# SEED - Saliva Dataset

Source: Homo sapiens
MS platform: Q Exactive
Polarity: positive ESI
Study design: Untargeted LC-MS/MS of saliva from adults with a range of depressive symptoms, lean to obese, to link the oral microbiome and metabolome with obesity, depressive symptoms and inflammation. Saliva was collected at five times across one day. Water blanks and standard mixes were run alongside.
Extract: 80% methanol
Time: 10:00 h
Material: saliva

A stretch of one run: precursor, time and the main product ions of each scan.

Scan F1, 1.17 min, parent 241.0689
241.0688 999
223.1438 586
209.1286 514
195.1499 491
191.0503 385
181.0478 443
165.1384 292
141.1029 361
110.0712 399
86.0965 464
84.0809 548
84.0446 421
72.0812 465
70.0655 598

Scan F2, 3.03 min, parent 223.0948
223.0946 999
202.1077 85
199.9968 97
177.1384 84
177.0897 57
177.0546 75
176.9813 71
165.0909 61
163.0753 57
145.0498 67
120.0817 94
110.0712 125
84.0811 89
81.0700 80

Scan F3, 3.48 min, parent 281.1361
281.1358 999
263.1775 84
157.1314 62
142.1413 61
86.0968 57
81.0702 82
57.0342 52

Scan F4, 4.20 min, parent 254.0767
254.0766 999
236.0670 145
231.0606 303
133.0647 589

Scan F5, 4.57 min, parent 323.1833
323.1838 999
178.8297 44

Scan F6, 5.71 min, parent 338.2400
338.2381 999
171.1178 140
145.1019 105
133.0649 540
55.9169 62

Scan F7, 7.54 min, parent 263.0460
263.0473 999
256.9313 57
201.9124 57
183.0803 130
151.1477 56
107.0854 71
98.0081 55
84.9597 78
81.0697 70

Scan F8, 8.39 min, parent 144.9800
144.9824 45
121.9664 999
103.9558 112
62.9295 182

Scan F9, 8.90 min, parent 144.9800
144.9823 51
121.9662 999
103.9556 111
62.9295 201

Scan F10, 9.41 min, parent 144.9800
144.9823 48
121.9663 999
103.9557 111
62.9295 189

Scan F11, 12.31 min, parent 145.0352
122.0193 999
121.9663 290
97.0077 66
84.9598 111
62.9295 47
